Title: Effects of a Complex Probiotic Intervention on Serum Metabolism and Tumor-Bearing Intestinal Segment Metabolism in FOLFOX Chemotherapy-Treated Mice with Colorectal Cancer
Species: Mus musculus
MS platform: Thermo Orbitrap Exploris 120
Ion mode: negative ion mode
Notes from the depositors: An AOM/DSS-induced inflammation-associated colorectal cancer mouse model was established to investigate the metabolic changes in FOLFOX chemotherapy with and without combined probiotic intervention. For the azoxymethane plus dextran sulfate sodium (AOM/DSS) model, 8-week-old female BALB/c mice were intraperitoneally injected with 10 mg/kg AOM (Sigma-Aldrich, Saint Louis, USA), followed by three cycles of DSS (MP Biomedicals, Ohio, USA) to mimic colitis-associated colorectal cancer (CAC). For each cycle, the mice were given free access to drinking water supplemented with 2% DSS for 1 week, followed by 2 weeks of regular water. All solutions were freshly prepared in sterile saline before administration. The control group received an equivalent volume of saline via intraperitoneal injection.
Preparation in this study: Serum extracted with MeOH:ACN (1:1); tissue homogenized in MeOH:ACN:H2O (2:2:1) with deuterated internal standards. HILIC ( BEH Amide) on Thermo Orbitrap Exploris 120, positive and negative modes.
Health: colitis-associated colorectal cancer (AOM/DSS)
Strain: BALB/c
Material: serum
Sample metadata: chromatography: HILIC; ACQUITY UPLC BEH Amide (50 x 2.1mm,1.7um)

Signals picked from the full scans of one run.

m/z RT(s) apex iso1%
179.071 170 6.3e4 -
282.032 170 6.1e4 -
161.008 170 5.7e4 -
113.035 170 5.1e4 -
155.020 170 4.6e4 -
275.069 170 4.4e4 -
179.996 170 4.3e4 -
211.000 170 1.7e6 -
105.037 170 3.4e5 -
306.031 170 3.3e5 -
215.043 170 2.2e5 -
150.039 170 1.8e5 -
160.061 170 1.7e5 -
290.054 170 1.3e5 -
219.076 170 8.2e4 -
100.040 170 7.4e4 -
413.289 170 7.3e4 -
153.016 170 6.9e4 -
302.071 170 6.1e4 -
306.086 170 6.0e4 -
201.024 171 8.4e5 -
179.107 171 5.0e5 -
208.984 171 4.1e5 -
223.096 171 3.3e5 -
367.134 171 3.1e5 -
94.980 171 1.2e5 -
234.975 171 1.1e5 -
157.025 171 9.9e4 -
642.089 171 7.1e4 -
163.060 171 6.1e4 -
79.957 172 1.6e6 -
85.029 172 1.0e6 -
558.983 172 2.9e5 -
89.028 172 1.9e5 -
225.087 172 1.8e5 -
556.156 172 1.4e5 -
203.022 172 1.4e5 -
212.033 172 9.2e4 -
404.104 172 7.9e4 -
255.249 172 6.5e4 -
137.035 172 3.5e5 -
235.081 172 3.0e5 -
101.027 172 8.0e4 -
233.055 172 7.5e4 -
331.081 172 6.8e4 -
999.105 173 1.5e6 44
1124.119 173 1.1e6 -
937.597 173 4.3e5 -
278.980 173 3.6e5 -
896.072 173 3.4e5 29
374.035 173 2.9e5 -
1136.109 173 2.8e5 -
912.043 173 2.5e5 -
1146.099 173 2.1e5 -
474.107 173 1.9e5 -
1011.096 173 1.6e5 -
81.953 173 1.4e5 -
1148.099 173 1.2e5 -
133.014 173 1.0e5 -
111.019 173 1.0e5 -
379.067 173 6.6e4 -
204.055 173 6.3e4 -
110.024 173 5.4e4 -
125.006 174 1.5e6 -
303.232 174 9.3e5 24
286.059 174 8.1e5 -
125.004 174 6.6e5 -
665.162 174 4.8e5 -
411.981 174 4.7e5 -
555.152 174 4.1e5 -
403.101 174 4.1e5 -
1021.085 174 3.1e5 39
787.030 174 3.0e5 -
662.015 174 2.5e5 -
387.106 174 1.5e5 -
305.247 174 1.4e5 -
242.076 174 1.4e5 -
789.028 174 1.4e5 -
266.017 174 1.3e5 -
267.232 174 1.2e5 -
523.028 174 9.8e4 -
331.011 174 9.6e4 -
128.007 174 8.4e4 -
152.001 174 7.4e4 -
80.965 174 6.7e4 -
460.140 174 5.4e4 -
338.011 174 4.9e4 -
87.008 174 1.6e6 4
181.028 174 1.2e6 -
492.118 174 1.1e6 17
281.995 174 5.9e5 -
521.032 174 5.6e5 -
211.038 174 4.9e5 -
554.156 174 2.9e5 -
103.003 174 2.7e5 -
180.999 174 2.4e5 -
558.983 174 2.3e5 -
491.122 174 2.3e5 -
543.014 174 2.1e5 -
75.008 174 1.8e5 -
364.090 174 1.5e5 -
235.972 174 1.4e5 -
288.973 174 1.3e5 -
493.984 174 1.3e5 -
173.081 174 1.0e5 -
106.980 174 9.9e4 -
163.024 174 9.8e4 -
222.061 174 8.6e4 -
286.976 175 8.3e5 -
125.024 175 8.0e5 10
206.009 175 6.3e5 -
83.013 175 5.7e5 -
484.132 175 4.6e5 -
274.139 175 4.3e5 -
97.029 175 2.7e5 -
205.051 175 2.7e5 -
199.071 175 2.6e5 -
272.998 175 2.4e5 -
417.998 175 2.4e5 -
155.045 175 2.3e5 -
221.983 175 2.3e5 -
116.928 175 2.2e5 -
185.056 175 1.9e5 -
91.028 175 1.9e5 -
321.066 175 1.7e5 -
255.071 175 1.6e5 -
329.027 175 1.4e5 -
245.059 175 1.4e5 -
428.991 175 1.2e5 -
459.294 175 1.2e5 -
284.043 175 1.2e5 -
74.024 175 1.0e5 -
435.294 175 1.0e5 -
463.326 175 9.9e4 -
254.219 175 9.1e4 -
81.034 175 7.8e4 -
215.014 175 6.4e4 -
325.183 175 4.8e4 -
359.118 176 1.8e6 9
87.008 176 1.5e6 4
546.170 176 1.3e6 -
90.027 176 9.2e5 -
128.034 176 9.0e5 -
139.025 176 7.8e5 -
326.108 176 6.6e5 -
221.065 176 6.4e5 12
73.029 176 5.1e5 -
268.066 176 2.9e5 -
226.082 176 2.9e5 -
173.056 176 2.6e5 -
105.019 176 2.5e5 -
88.004 176 2.5e5 -
195.050 176 2.4e5 -
116.035 176 2.4e5 -
363.998 176 2.3e5 -
172.061 176 2.2e5 -
87.020 176 2.1e5 -
267.082 176 1.7e5 -
309.063 176 1.6e5 -
99.045 176 1.6e5 -
89.027 176 1.6e5 -
210.016 176 1.5e5 -
514.100 176 1.4e5 -
202.025 176 1.2e5 -
199.010 176 1.1e5 -
151.017 176 1.1e5 -
261.045 176 9.2e4 -
321.079 176 8.7e4 -
72.993 176 8.7e4 -
333.056 176 7.9e4 -
325.160 176 7.7e4 -
243.048 176 7.1e4 -
171.102 176 6.3e4 -
219.006 176 5.8e4 -
401.074 176 5.7e4 -
311.167 176 5.5e4 -
357.107 176 5.3e4 -
186.076 176 5.1e4 -
188.056 176 4.7e4 -
326.144 176 3.2e5 -
299.005 176 2.8e5 -
202.071 176 1.7e5 -
304.150 176 1.3e5 -
183.028 176 1.3e5 -
204.087 176 1.0e5 -
145.013 176 9.6e4 -
223.019 176 9.4e4 -
427.125 176 8.0e4 -
158.045 176 7.7e4 -
229.082 176 4.5e4 -
246.980 176 3.9e4 -
208.984 177 5.7e5 -
119.975 177 2.0e5 -
155.001 177 1.8e5 -
102.056 177 1.8e5 -
261.027 177 1.5e5 -
858.542 177 1.3e5 -
142.020 177 1.3e5 -
302.071 177 1.3e5 -
281.239 177 1.2e5 -
